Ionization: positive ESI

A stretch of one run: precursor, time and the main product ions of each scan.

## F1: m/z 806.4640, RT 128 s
70.069=20% / 84.049=55% / 86.101=13% / 102.058=82% / 115.088=9% / 136.080=32% / 140.111=100% / 141.116=20% / 167.122=20% / 185.134=79% / 186.138=25% / 226.126=20% / 282.288=13% / 296.170=9% / 482.255=11% / 529.254=9% / 535.268=10% / 543.271=9% / 544.281=9% / 545.239=8% / 557.279=12% / 577.273=8% / 595.339=23% / 662.884=8% / 668.381=11% / 757.426=10% / 758.401=14% / 806.471=16%

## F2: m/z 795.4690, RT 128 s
70.069=14% / 84.050=7% / 86.100=7% / 102.062=6% / 115.090=22% / 124.114=3% / 136.081=30% / 140.114=38% / 141.111=8% / 167.127=4% / 185.134=100% / 186.136=7% / 198.129=14% / 202.090=5% / 226.124=22% / 233.139=4% / 247.111=7% / 249.168=3% / 264.144=3% / 265.269=3% / 282.287=4% / 296.171=7% / 522.278=5% / 578.435=10% / 606.458=3% / 663.364=3% / 674.413=3% / 707.386=3%

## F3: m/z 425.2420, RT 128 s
105.071=6% / 121.068=7% / 144.083=9% / 149.064=6% / 157.107=9% / 162.024=8% / 164.048=10% / 166.036=8% / 167.069=17% / 177.097=7% / 185.081=8% / 190.088=8% / 191.071=6% / 192.100=7% / 213.090=6% / 217.139=6% / 232.163=13% / 245.125=13% / 246.129=6% / 248.134=9% / 251.006=9% / 259.099=32% / 260.107=12% / 292.009=8% / 296.089=6% / 313.188=7% / 332.817=9% / 425.243=100%

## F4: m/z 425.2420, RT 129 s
132.088=4% / 135.048=4% / 155.988=3% / 163.039=6% / 163.089=7% / 167.064=8% / 169.991=4% / 173.064=3% / 176.102=3% / 198.130=7% / 204.059=5% / 204.146=5% / 213.136=10% / 217.123=6% / 246.124=4% / 259.101=23% / 260.100=5% / 280.277=4% / 324.156=3% / 345.834=4% / 347.825=9% / 350.827=6% / 362.171=3% / 362.193=6% / 389.229=4% / 407.234=5% / 418.014=4% / 425.236=100%

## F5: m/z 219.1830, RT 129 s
77.040=12% / 91.060=32% / 105.073=40% / 107.090=17% / 117.077=15% / 119.092=75% / 120.089=14% / 120.954=12% / 121.108=11% / 122.956=11% / 128.066=20% / 129.072=20% / 130.071=14% / 131.090=13% / 133.107=24% / 145.105=40% / 147.123=13% / 155.092=26% / 161.104=12% / 166.060=11% / 173.100=26% / 178.084=16% / 187.117=26% / 188.127=15% / 189.138=17% / 203.151=100% / 205.152=11% / 219.186=40%

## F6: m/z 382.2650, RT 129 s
79.058=31% / 81.075=27% / 86.103=47% / 91.059=62% / 95.091=30% / 97.108=49% / 105.072=45% / 114.984=30% / 115.057=32% / 117.073=76% / 120.078=49% / 129.073=80% / 131.089=100% / 141.076=46% / 142.054=35% / 143.091=59% / 153.071=50% / 154.073=39% / 155.091=48% / 166.085=26% / 167.088=31% / 169.092=29% / 169.106=25% / 181.106=37% / 209.127=22% / 268.157=31% / 289.849=47% / 291.073=25%

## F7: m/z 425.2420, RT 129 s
88.080=12% / 95.088=5% / 105.035=7% / 140.059=5% / 167.094=6% / 175.078=9% / 180.995=5% / 194.118=4% / 198.138=5% / 204.103=4% / 207.010=6% / 211.008=5% / 211.092=4% / 219.101=5% / 225.145=7% / 245.134=6% / 246.123=9% / 259.102=43% / 259.143=7% / 270.126=4% / 296.122=9% / 305.092=5% / 342.993=5% / 347.828=8% / 363.241=6% / 407.224=7% / 408.230=9% / 425.241=100%

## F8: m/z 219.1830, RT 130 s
77.042=18% / 79.056=28% / 91.059=100% / 93.075=30% / 103.056=24% / 105.075=63% / 107.089=15% / 115.058=34% / 117.075=29% / 119.091=75% / 121.106=29% / 129.074=18% / 130.077=15% / 131.095=23% / 133.106=26% / 134.107=12% / 135.128=17% / 143.088=23% / 145.105=33% / 146.076=13% / 147.086=18% / 147.120=14% / 159.088=12% / 161.098=12% / 173.102=25% / 187.116=16% / 203.151=55% / 219.181=21%

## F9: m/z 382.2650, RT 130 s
79.060=33% / 91.060=39% / 95.088=19% / 117.072=70% / 119.089=23% / 128.065=30% / 129.076=49% / 131.092=100% / 141.076=35% / 142.054=27% / 143.091=43% / 145.063=21% / 145.103=18% / 153.078=29% / 154.083=24% / 155.091=57% / 157.066=19% / 165.088=18% / 166.084=31% / 167.092=19% / 169.108=28% / 171.118=20% / 179.095=23% / 183.085=22% / 191.090=16% / 219.127=17% / 268.152=34% / 289.856=28%

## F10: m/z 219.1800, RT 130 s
91.058=22% / 103.058=17% / 105.074=58% / 107.092=18% / 115.059=28% / 116.066=16% / 117.075=17% / 119.090=68% / 121.106=34% / 128.067=27% / 129.075=23% / 131.089=27% / 133.106=39% / 142.080=10% / 145.107=48% / 146.114=9% / 147.087=14% / 147.120=14% / 155.093=13% / 159.123=10% / 161.137=26% / 165.076=11% / 173.099=20% / 187.116=19% / 188.126=11% / 203.148=100% / 204.152=15% / 219.179=15%

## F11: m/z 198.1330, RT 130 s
65.042=6% / 71.070=4% / 71.934=6% / 72.939=5% / 85.016=3% / 87.950=3% / 91.058=100% / 92.064=26% / 106.996=3% / 109.084=4% / 112.116=4% / 113.029=3% / 115.061=12% / 117.062=3% / 118.074=4% / 120.946=11% / 128.063=9% / 138.955=25% / 141.078=5% / 147.105=3% / 152.071=3% / 152.086=3% / 153.079=5% / 155.082=3% / 166.084=5% / 169.107=5% / 173.074=3% / 186.114=3%

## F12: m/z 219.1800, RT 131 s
77.041=14% / 79.058=21% / 91.059=91% / 93.074=23% / 103.060=18% / 105.074=73% / 107.089=14% / 115.059=28% / 117.073=23% / 118.082=12% / 119.089=75% / 120.096=12% / 121.105=45% / 128.068=23% / 129.074=12% / 130.083=19% / 131.090=15% / 133.106=76% / 143.091=12% / 145.105=39% / 146.113=12% / 155.093=13% / 161.102=13% / 161.136=23% / 173.101=21% / 203.149=100% / 204.150=13% / 219.182=25%

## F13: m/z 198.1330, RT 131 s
65.041=6% / 70.070=11% / 72.943=13% / 78.991=5% / 79.060=17% / 91.058=100% / 92.060=19% / 92.971=7% / 95.089=8% / 96.963=5% / 100.086=7% / 106.993=6% / 115.061=8% / 119.075=5% / 128.062=11% / 128.071=8% / 130.076=9% / 138.956=26% / 138.976=5% / 140.958=9% / 141.966=5% / 152.067=15% / 154.070=7% / 155.133=5% / 156.969=13% / 166.085=9% / 168.067=11% / 190.874=7%

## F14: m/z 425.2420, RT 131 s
95.092=10% / 105.072=8% / 121.107=8% / 129.077=7% / 130.072=7% / 131.080=7% / 144.048=7% / 157.114=7% / 169.969=7% / 192.094=8% / 215.077=11% / 217.132=9% / 223.006=8% / 242.851=15% / 246.130=13% / 248.313=9% / 249.030=9% / 250.037=7% / 256.179=9% / 259.100=76% / 260.101=8% / 298.817=8% / 305.082=23% / 305.109=22% / 330.814=7% / 347.830=8% / 349.810=8% / 425.241=100%

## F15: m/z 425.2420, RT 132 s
86.102=22% / 91.057=42% / 95.090=72% / 105.026=59% / 155.053=27% / 210.004=24% / 211.010=19% / 215.074=18% / 217.088=19% / 217.127=31% / 237.036=19% / 248.080=17% / 250.897=47% / 259.104=100% / 260.103=19% / 263.038=18% / 264.154=19% / 264.238=21% / 292.987=18% / 305.082=52% / 306.128=21% / 317.169=17% / 319.137=20% / 347.821=34% / 348.831=21% / 370.219=19% / 385.839=27% / 407.238=55%

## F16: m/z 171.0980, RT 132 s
66.038=5% / 77.042=33% / 89.044=10% / 90.046=3% / 91.058=16% / 93.050=6% / 101.042=3% / 102.051=6% / 103.058=100% / 104.055=55% / 115.060=24% / 116.057=15% / 117.062=6% / 117.075=6% / 118.071=4% / 127.055=6% / 128.052=11% / 128.065=4% / 129.058=3% / 130.069=20% / 142.074=3% / 143.077=9% / 144.086=17% / 145.088=3% / 155.067=6% / 156.073=5% / 169.083=8% / 171.097=57%

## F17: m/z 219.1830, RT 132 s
79.057=16% / 91.058=88% / 93.074=19% / 103.059=14% / 105.074=79% / 107.091=28% / 117.073=32% / 119.089=97% / 120.093=17% / 121.105=54% / 128.070=26% / 129.075=28% / 130.079=31% / 131.091=50% / 133.106=40% / 134.114=15% / 135.121=18% / 142.079=31% / 145.108=32% / 146.113=14% / 147.085=34% / 147.121=13% / 161.138=17% / 165.079=16% / 173.100=25% / 203.151=100% / 204.154=24% / 219.181=35%

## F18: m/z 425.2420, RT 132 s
119.085=5% / 122.098=5% / 125.070=8% / 126.102=4% / 130.069=5% / 137.001=6% / 163.080=6% / 174.037=18% / 178.159=10% / 199.150=6% / 208.989=9% / 211.123=5% / 215.084=5% / 217.126=7% / 218.042=5% / 233.123=8% / 236.127=4% / 237.086=5% / 241.080=9% / 259.102=10% / 305.075=5% / 306.001=8% / 323.085=6% / 330.828=5% / 347.821=7% / 349.823=14% / 407.227=15% / 425.240=100%

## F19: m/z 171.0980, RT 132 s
66.039=3% / 77.044=26% / 89.043=6% / 91.058=18% / 93.048=3% / 94.048=4% / 102.051=5% / 103.058=100% / 103.117=3% / 104.055=44% / 105.057=8% / 115.058=30% / 116.055=14% / 116.067=8% / 117.060=7% / 117.073=8% / 127.051=3% / 128.058=10% / 129.058=8% / 130.071=15% / 141.076=2% / 142.070=5% / 143.085=3% / 144.086=20% / 155.067=11% / 156.076=3% / 169.083=5% / 171.096=47%

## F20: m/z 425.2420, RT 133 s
91.057=10% / 93.075=6% / 95.088=13% / 118.070=8% / 120.071=6% / 152.113=4% / 155.081=4% / 164.148=4% / 169.977=6% / 174.134=6% / 181.109=5% / 190.051=5% / 202.862=5% / 210.004=7% / 241.093=6% / 245.139=5% / 249.035=6% / 259.106=23% / 261.115=10% / 262.978=4% / 284.149=6% / 303.884=9% / 305.087=25% / 309.156=6% / 330.824=9% / 347.826=11% / 407.233=21% / 425.238=100%

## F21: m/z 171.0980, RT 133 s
77.042=28% / 78.045=3% / 89.042=9% / 90.048=5% / 91.058=9% / 93.049=4% / 102.051=12% / 103.058=100% / 104.055=55% / 105.056=3% / 115.059=32% / 116.054=19% / 116.066=4% / 117.058=7% / 117.074=12% / 118.153=2% / 127.060=4% / 128.055=9% / 129.063=3% / 130.070=16% / 131.071=7% / 142.056=3% / 143.084=4% / 144.087=18% / 155.068=7% / 156.072=4% / 169.083=6% / 171.097=73%

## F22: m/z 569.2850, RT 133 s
115.061=5% / 134.067=9% / 141.055=5% / 143.092=7% / 147.048=19% / 186.132=6% / 201.034=5% / 201.045=6% / 201.184=10% / 203.062=15% / 241.098=7% / 245.089=5% / 295.166=7% / 295.183=9% / 389.212=14% / 390.080=16% / 390.216=10% / 391.237=31% / 392.242=8% / 407.228=13% / 408.329=6% / 421.153=34% / 422.170=6% / 457.293=12% / 483.327=6% / 516.787=5% / 541.298=6% / 569.289=100%

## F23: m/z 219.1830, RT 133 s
77.046=15% / 91.058=100% / 103.062=20% / 105.077=70% / 106.037=16% / 107.091=32% / 115.057=29% / 117.072=14% / 119.087=34% / 121.030=12% / 128.068=54% / 133.107=44% / 133.132=14% / 134.108=21% / 145.073=14% / 146.109=15% / 153.077=19% / 158.081=13% / 161.138=27% / 165.081=13% / 173.103=25% / 181.076=29% / 191.088=26% / 202.081=18% / 203.152=35% / 204.101=14% / 204.155=17% / 219.182=18%

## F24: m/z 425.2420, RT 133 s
67.060=6% / 86.102=6% / 91.061=5% / 93.074=7% / 95.090=41% / 140.977=14% / 149.064=11% / 159.087=9% / 169.095=6% / 169.971=5% / 174.098=18% / 180.996=6% / 192.086=21% / 208.999=7% / 211.007=7% / 236.012=14% / 249.018=13% / 259.098=37% / 268.182=5% / 271.092=7% / 298.822=5% / 305.086=38% / 305.117=6% / 323.096=6% / 347.837=10% / 348.814=5% / 364.128=8% / 425.239=100%

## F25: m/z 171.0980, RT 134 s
77.043=31% / 78.044=4% / 89.043=8% / 89.945=3% / 90.043=3% / 91.057=24% / 93.050=4% / 102.049=6% / 103.058=100% / 104.054=47% / 104.070=7% / 105.057=5% / 115.058=33% / 116.056=19% / 117.059=6% / 117.076=8% / 119.983=3% / 127.056=3% / 128.065=4% / 130.052=4% / 130.071=25% / 142.072=5% / 143.080=9% / 144.085=11% / 155.067=10% / 157.074=4% / 169.082=9% / 171.097=38%

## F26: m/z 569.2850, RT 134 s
79.054=11% / 93.072=11% / 128.050=11% / 141.052=19% / 147.046=20% / 157.054=12% / 170.063=9% / 185.046=9% / 203.062=54% / 240.037=11% / 241.090=35% / 242.141=14% / 295.171=57% / 296.178=15% / 306.101=12% / 306.999=10% / 310.098=9% / 310.121=14% / 389.224=100% / 390.089=37% / 390.224=23% / 391.091=18% / 391.236=62% / 407.231=33% / 408.376=10% / 421.154=48% / 457.304=21% / 569.285=92%

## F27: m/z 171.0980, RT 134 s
71.932=4% / 77.042=52% / 78.046=5% / 89.039=4% / 91.058=10% / 93.048=3% / 102.050=5% / 103.058=100% / 104.055=44% / 105.062=5% / 115.058=13% / 116.054=18% / 117.061=8% / 117.074=4% / 127.058=8% / 128.055=18% / 129.058=5% / 129.074=4% / 130.068=13% / 132.063=5% / 142.059=5% / 143.076=24% / 144.088=8% / 154.081=3% / 155.066=11% / 156.071=4% / 169.083=9% / 171.095=51%

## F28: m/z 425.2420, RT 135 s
91.058=5% / 95.092=21% / 107.053=9% / 147.041=7% / 149.067=6% / 203.110=4% / 211.009=17% / 231.138=5% / 232.115=15% / 237.020=11% / 241.098=6% / 245.117=5% / 246.125=4% / 249.025=13% / 249.310=7% / 259.103=43% / 261.107=4% / 263.037=6% / 271.160=5% / 305.087=45% / 323.097=6% / 336.120=5% / 341.110=4% / 346.117=6% / 389.218=8% / 407.224=7% / 408.238=9% / 425.240=100%

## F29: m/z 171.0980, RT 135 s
71.932=10% / 75.024=7% / 77.043=27% / 90.038=5% / 91.060=28% / 93.048=7% / 99.097=7% / 102.054=9% / 103.058=100% / 104.059=71% / 111.987=4% / 115.060=28% / 116.053=15% / 116.087=7% / 117.074=11% / 117.118=7% / 118.066=5% / 127.056=8% / 128.063=28% / 130.072=32% / 141.075=7% / 142.075=8% / 143.082=8% / 144.083=9% / 144.093=9% / 155.064=8% / 156.073=10% / 171.098=44%

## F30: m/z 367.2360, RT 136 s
77.042=21% / 79.058=23% / 91.058=100% / 103.058=24% / 105.075=77% / 115.057=45% / 117.074=64% / 128.068=62% / 129.074=74% / 131.090=82% / 141.075=79% / 142.082=34% / 143.091=53% / 145.107=32% / 153.074=26% / 154.084=25% / 155.090=84% / 156.097=26% / 157.103=41% / 165.077=25% / 166.081=24% / 167.091=74% / 168.096=24% / 169.108=29% / 179.091=24% / 181.106=38% / 193.109=29% / 195.122=23%

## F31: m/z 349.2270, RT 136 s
91.057=77% / 105.072=46% / 115.059=40% / 117.076=64% / 120.089=21% / 128.066=63% / 129.074=100% / 131.092=33% / 141.073=86% / 153.074=29% / 154.080=45% / 155.090=86% / 157.107=34% / 165.076=40% / 166.081=47% / 167.090=78% / 169.105=69% / 178.082=39% / 179.091=27% / 180.095=31% / 181.105=59% / 182.115=36% / 191.091=30% / 192.098=22% / 193.108=34% / 195.123=33% / 207.090=22% / 209.141=34%

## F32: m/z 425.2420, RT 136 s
91.059=3% / 95.091=4% / 131.079=3% / 149.063=9% / 150.068=3% / 155.121=3% / 164.151=2% / 166.064=2% / 167.080=2% / 180.993=2% / 217.128=4% / 222.052=3% / 236.015=2% / 241.088=3% / 245.126=4% / 246.130=3% / 249.024=6% / 257.123=3% / 259.103=56% / 259.140=3% / 260.107=7% / 305.085=8% / 313.180=6% / 389.205=4% / 390.213=2% / 407.234=17% / 408.231=3% / 425.241=100%

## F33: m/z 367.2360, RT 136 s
77.044=16% / 91.058=100% / 93.074=20% / 95.091=18% / 103.057=15% / 105.074=69% / 115.059=24% / 117.074=51% / 119.089=16% / 128.067=45% / 129.073=79% / 130.076=22% / 131.090=46% / 141.074=46% / 142.085=28% / 143.089=43% / 145.107=22% / 153.075=27% / 154.083=19% / 155.090=59% / 157.107=25% / 165.077=28% / 167.092=53% / 169.107=21% / 171.123=26% / 179.093=24% / 181.107=36% / 183.124=19%

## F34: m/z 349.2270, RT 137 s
91.059=66% / 105.075=42% / 115.059=38% / 117.074=37% / 128.066=61% / 129.073=100% / 131.090=33% / 141.074=97% / 142.084=24% / 143.091=39% / 153.074=62% / 154.081=47% / 155.090=92% / 156.094=24% / 165.074=59% / 166.084=51% / 167.094=71% / 168.096=45% / 169.108=51% / 178.085=26% / 179.088=38% / 180.097=28% / 181.108=91% / 182.112=30% / 193.108=37% / 195.122=42% / 207.118=36% / 209.138=43%

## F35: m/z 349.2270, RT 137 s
91.059=54% / 105.072=36% / 115.059=34% / 117.072=48% / 128.067=76% / 129.074=100% / 131.091=38% / 141.076=77% / 143.088=47% / 152.066=34% / 153.075=42% / 154.082=51% / 155.090=82% / 165.077=55% / 166.084=51% / 167.090=85% / 168.095=37% / 169.107=40% / 170.112=31% / 178.083=46% / 179.092=37% / 180.099=24% / 181.106=63% / 182.113=30% / 193.109=31% / 195.125=38% / 207.126=29% / 209.138=49%

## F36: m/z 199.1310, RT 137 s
91.058=74% / 94.067=12% / 103.061=11% / 105.076=9% / 108.068=18% / 115.059=32% / 117.064=15% / 117.941=10% / 121.080=54% / 122.085=9% / 127.057=46% / 128.067=62% / 129.073=43% / 138.962=11% / 143.077=38% / 155.097=9% / 156.088=10% / 167.079=20% / 168.079=11% / 169.083=8% / 180.089=9% / 181.089=8% / 182.086=14% / 182.100=14% / 183.099=100% / 184.100=36% / 197.109=11% / 199.130=29%

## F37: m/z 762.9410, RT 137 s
68.054=27% / 70.071=13% / 84.049=59% / 85.053=16% / 86.101=19% / 102.061=69% / 136.080=52% / 139.126=13% / 140.113=71% / 141.111=12% / 167.125=14% / 182.107=12% / 185.134=100% / 228.115=11% / 284.120=14% / 336.208=12% / 405.238=17% / 418.211=17% / 425.239=26% / 462.242=11% / 481.273=23% / 552.332=17% / 553.344=12% / 580.260=17% / 612.394=11% / 686.359=15% / 696.425=14% / 715.394=15%

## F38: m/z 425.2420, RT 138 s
91.060=2% / 105.035=2% / 107.053=1% / 119.053=1% / 149.061=6% / 150.065=2% / 163.075=2% / 182.100=1% / 188.083=2% / 203.114=2% / 217.129=2% / 241.090=1% / 242.157=1% / 245.119=6% / 246.129=5% / 259.103=46% / 259.141=5% / 260.108=7% / 306.091=2% / 313.187=4% / 354.185=1% / 363.241=2% / 381.211=2% / 389.209=3% / 389.227=2% / 407.230=11% / 408.230=4% / 425.242=100%

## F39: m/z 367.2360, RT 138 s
77.043=18% / 79.059=21% / 91.058=100% / 93.074=18% / 105.074=64% / 115.060=28% / 117.075=64% / 119.090=23% / 128.067=44% / 129.074=88% / 131.090=53% / 141.074=53% / 142.082=34% / 143.091=40% / 145.107=28% / 153.076=31% / 154.080=18% / 155.091=53% / 156.097=16% / 157.106=25% / 165.075=32% / 166.084=20% / 167.091=49% / 169.106=30% / 179.091=20% / 181.108=41% / 183.121=24% / 195.123=20%

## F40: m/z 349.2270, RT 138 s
91.059=59% / 105.075=26% / 115.059=34% / 117.075=28% / 128.066=45% / 129.074=72% / 130.082=21% / 131.091=27% / 141.077=85% / 142.081=26% / 143.090=33% / 153.071=45% / 154.081=37% / 155.092=59% / 165.074=36% / 166.079=33% / 167.092=100% / 168.095=29% / 169.105=41% / 179.092=26% / 180.097=27% / 181.108=56% / 183.124=31% / 192.101=20% / 193.106=33% / 195.123=24% / 207.127=19% / 209.139=20%

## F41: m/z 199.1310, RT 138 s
80.056=28% / 89.046=13% / 91.060=78% / 94.071=18% / 106.077=9% / 107.065=26% / 115.056=39% / 117.062=12% / 121.081=84% / 122.084=16% / 127.060=26% / 128.068=100% / 129.074=58% / 130.075=15% / 141.071=13% / 143.081=12% / 144.084=12% / 152.069=13% / 153.069=15% / 156.089=13% / 167.080=31% / 170.083=9% / 180.084=14% / 182.084=9% / 183.097=77% / 184.109=21% / 197.120=16% / 199.134=27%

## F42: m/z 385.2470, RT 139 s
79.059=20% / 81.075=27% / 91.058=81% / 93.074=15% / 97.105=43% / 105.074=45% / 115.058=37% / 117.074=100% / 128.067=41% / 129.075=92% / 130.080=16% / 131.091=71% / 132.096=17% / 141.074=34% / 143.091=33% / 145.068=29% / 145.105=24% / 154.082=17% / 155.091=51% / 157.106=29% / 165.076=25% / 166.084=20% / 167.090=46% / 169.110=15% / 171.122=18% / 179.093=19% / 181.107=23% / 183.122=21%

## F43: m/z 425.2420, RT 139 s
105.079=1% / 115.052=1% / 131.090=2% / 149.054=2% / 149.065=7% / 159.085=1% / 163.039=2% / 163.083=1% / 164.082=2% / 173.101=2% / 175.148=1% / 177.093=2% / 217.134=1% / 219.112=1% / 231.107=2% / 232.100=2% / 235.135=2% / 245.121=2% / 246.123=3% / 257.123=1% / 259.102=53% / 259.139=4% / 260.102=5% / 305.864=2% / 313.185=5% / 407.231=12% / 408.240=4% / 425.242=100%

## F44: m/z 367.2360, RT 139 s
79.059=30% / 91.059=100% / 95.090=25% / 103.060=23% / 105.075=65% / 115.058=37% / 116.065=22% / 117.075=46% / 128.067=51% / 129.074=94% / 131.090=62% / 141.075=40% / 142.085=25% / 143.090=58% / 145.107=24% / 153.072=36% / 154.081=21% / 155.092=64% / 156.096=25% / 157.106=27% / 165.075=28% / 167.090=61% / 168.099=35% / 169.108=42% / 171.119=24% / 178.082=30% / 179.092=29% / 181.106=44%

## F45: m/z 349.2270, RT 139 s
79.058=31% / 91.058=58% / 105.075=51% / 115.059=37% / 117.073=30% / 128.068=65% / 129.075=100% / 141.074=95% / 142.081=32% / 143.089=44% / 152.071=28% / 153.076=68% / 155.091=83% / 156.097=28% / 157.105=29% / 165.078=63% / 166.084=46% / 167.090=85% / 168.094=34% / 169.107=76% / 178.083=33% / 179.091=40% / 181.108=49% / 183.123=32% / 191.093=37% / 193.107=38% / 195.122=44% / 207.124=40%

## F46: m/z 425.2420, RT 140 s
145.065=2% / 149.062=9% / 163.042=4% / 163.075=2% / 179.084=1% / 207.995=3% / 213.091=3% / 217.123=3% / 231.145=2% / 241.086=2% / 245.119=4% / 246.133=3% / 247.135=1% / 259.101=36% / 260.101=5% / 280.115=2% / 282.137=1% / 285.849=1% / 313.184=2% / 314.187=2% / 347.833=1% / 363.236=2% / 389.186=1% / 389.206=3% / 391.044=1% / 407.228=9% / 408.245=4% / 425.238=100%

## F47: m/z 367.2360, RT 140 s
79.058=42% / 91.058=97% / 93.074=22% / 103.056=26% / 105.074=92% / 115.059=44% / 117.075=78% / 128.067=46% / 129.075=100% / 130.079=20% / 131.090=67% / 141.076=63% / 142.082=22% / 143.088=36% / 145.106=44% / 153.075=25% / 154.081=28% / 155.089=60% / 157.104=28% / 165.074=26% / 166.081=25% / 167.091=53% / 169.104=36% / 179.091=37% / 181.107=48% / 193.107=19% / 195.124=22% / 221.141=20%

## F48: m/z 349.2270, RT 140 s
91.058=32% / 105.074=61% / 115.058=24% / 117.073=29% / 128.066=41% / 129.073=93% / 131.086=26% / 141.077=67% / 142.082=30% / 143.092=26% / 145.109=24% / 153.076=48% / 155.092=39% / 157.105=22% / 165.075=41% / 166.081=29% / 167.092=67% / 169.108=34% / 178.083=16% / 179.091=26% / 180.099=31% / 181.109=100% / 193.106=34% / 195.126=22% / 196.130=21% / 204.101=25% / 207.124=54% / 209.139=53%

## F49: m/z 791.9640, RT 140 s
84.049=49% / 84.088=12% / 86.098=18% / 102.060=100% / 136.080=67% / 140.113=19% / 141.113=14% / 153.147=23% / 154.128=61% / 183.151=15% / 185.130=17% / 199.152=40% / 211.152=15% / 307.118=11% / 310.184=17% / 407.690=13% / 513.308=11% / 552.321=15% / 586.317=75% / 586.820=19% / 595.321=12% / 631.357=17% / 639.895=19% / 640.402=15% / 650.829=12% / 711.369=11% / 782.983=12% / 791.964=54%

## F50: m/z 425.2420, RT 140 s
120.083=3% / 121.103=3% / 130.076=3% / 132.965=3% / 136.046=2% / 140.070=2% / 147.043=7% / 149.062=14% / 152.093=2% / 153.062=7% / 153.079=2% / 163.045=2% / 184.123=3% / 189.090=4% / 235.134=6% / 241.097=2% / 242.125=3% / 245.116=6% / 245.131=3% / 246.123=2% / 259.106=39% / 259.140=3% / 313.188=7% / 381.247=4% / 407.228=8% / 412.278=2% / 418.782=3% / 425.239=100%

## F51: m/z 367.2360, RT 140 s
77.043=31% / 91.059=100% / 93.075=54% / 105.075=89% / 107.052=33% / 115.057=56% / 117.076=77% / 119.056=48% / 128.067=85% / 129.075=80% / 131.091=82% / 141.077=70% / 143.080=55% / 143.089=49% / 143.094=30% / 145.106=30% / 153.076=63% / 155.089=83% / 165.075=63% / 167.092=64% / 168.101=35% / 169.106=48% / 178.082=38% / 179.087=73% / 181.107=71% / 203.085=29% / 208.131=35% / 324.329=34%
